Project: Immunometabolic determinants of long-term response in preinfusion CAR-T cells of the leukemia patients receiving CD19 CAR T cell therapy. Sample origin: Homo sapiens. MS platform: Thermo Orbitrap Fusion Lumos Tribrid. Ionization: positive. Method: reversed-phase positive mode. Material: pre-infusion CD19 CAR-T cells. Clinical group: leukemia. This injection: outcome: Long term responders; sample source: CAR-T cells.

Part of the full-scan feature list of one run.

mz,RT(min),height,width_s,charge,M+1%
829.7454,11.92,6.9e5,10,-,-
790.5363,11.92,6.5e5,8,1,47
800.6160,11.92,5.7e5,11,-,-
740.5227,11.92,5.2e5,8,-,-
858.5987,11.92,4.9e5,10,1,65
858.7679,11.92,4.2e5,13,-,-
537.1665,11.92,4.2e5,24,-,-
748.5833,11.92,4.2e5,11,1,69
750.5418,11.92,4.1e5,9,-,-
813.6183,11.92,3.8e5,10,-,-
857.5875,11.92,3.6e5,10,-,-
878.6997,11.92,3.6e5,12,1,55
776.6078,11.92,3.4e5,6,-,-
742.5366,11.92,3.1e5,8,-,-
684.2035,11.92,3.1e5,22,1,64
731.5423,11.92,3.0e5,11,-,-
718.5383,11.92,3.0e5,11,1,48
835.6021,11.92,2.9e5,10,-,-
838.6292,11.92,2.9e5,9,-,-
802.6883,11.92,2.8e5,6,-,-
778.5740,11.92,2.8e5,8,1,47
795.5718,11.92,2.8e5,7,-,-
801.7237,11.92,2.7e5,9,-,-
771.5724,11.92,2.6e5,10,-,-
748.6156,11.92,2.5e5,13,-,-
744.5907,11.92,2.5e5,11,-,-
753.5631,11.92,2.2e5,6,-,-
796.6225,11.92,2.2e5,12,-,-
793.5934,11.92,2.1e5,10,-,-
816.5851,11.92,2.1e5,12,-,-
798.5970,11.92,2.0e5,8,-,-
599.4523,11.92,1.9e5,13,-,-
932.6222,11.92,1.9e5,4,-,-
778.6177,11.92,1.8e5,3,-,-
724.5280,11.92,1.6e5,9,-,-
774.5416,11.93,4.5e5,8,1,59
771.5139,11.93,2.8e5,7,-,-
612.1829,11.93,2.5e5,17,-,-
814.5349,11.93,2.4e5,7,-,-
243.9418,11.94,8.8e5,6,-,-
748.5281,11.94,8.3e5,8,1,51
126.1025,11.94,6.0e5,2,-,-
528.3087,11.94,3.0e5,8,-,-
522.3558,11.94,2.8e5,11,-,-
925.7440,11.94,2.7e5,6,-,-
764.5208,11.94,2.3e5,7,-,-
929.6950,11.94,2.3e5,4,-,-
773.6574,11.94,2.3e5,11,-,-
719.5781,11.94,1.9e5,10,-,-
502.2934,11.94,1.8e5,12,-,-
627.5351,11.95,1.4e6,6,1,49
178.2853,11.95,9.2e5,9,-,-
796.5839,11.95,7.8e5,10,1,53
730.5387,11.95,7.7e5,11,-,-
801.6845,11.95,6.5e5,10,-,-
817.7070,11.95,5.8e5,10,-,-
856.5839,11.95,5.2e5,10,-,-
812.6720,11.95,5.1e5,10,-,-
772.5842,11.95,4.8e5,10,1,67
770.5673,11.95,4.8e5,10,-,-
828.5520,11.95,4.7e5,9,1,51
767.5783,11.95,4.6e5,10,-,-
799.6696,11.95,3.9e5,10,1,46
904.5914,11.95,3.6e5,6,1,45
729.6473,11.95,3.3e5,6,-,-
311.9292,11.95,3.0e5,5,-,-
722.5556,11.95,2.7e5,8,-,-
781.6208,11.95,2.4e5,9,-,-
741.5272,11.95,2.3e5,11,-,-
611.6262,11.95,2.2e5,8,-,-
812.5183,11.95,2.2e5,9,1,66
371.1629,11.95,2.2e5,7,-,-
407.1454,11.95,2.2e5,2,-,-
776.5555,11.95,2.1e5,5,-,-
429.3188,11.95,2.0e5,2,-,-
880.5867,11.95,1.8e5,7,-,-
721.5579,11.95,1.6e5,13,-,-
642.6660,11.96,1.4e6,6,-,-
830.5680,11.96,1.3e6,10,1,47
804.5519,11.96,1.1e6,8,1,51
933.5435,11.96,1.1e6,3,1,49
725.5576,11.96,1.0e6,8,1,45
837.6816,11.96,9.9e5,6,1,61
909.5460,11.96,9.5e5,5,1,49
216.9227,11.96,9.3e5,6,-,-
768.5896,11.96,9.1e5,10,1,46
902.6754,11.96,8.2e5,4,-,-
605.5499,11.96,7.9e5,9,1,42
613.6399,11.96,7.6e5,6,-,-
906.6061,11.96,7.4e5,5,1,52
612.6286,11.96,7.1e5,7,-,-
115.1229,11.96,6.8e5,6,-,-
339.1578,11.96,6.8e5,3,-,-
816.6413,11.96,6.2e5,9,1,30
930.6974,11.96,6.1e5,5,-,-
835.6664,11.96,5.6e5,6,1,45
836.6147,11.96,5.4e5,9,1,53
931.5286,11.96,5.4e5,3,1,45
887.5626,11.96,5.2e5,4,1,44
794.6060,11.96,5.0e5,10,-,-
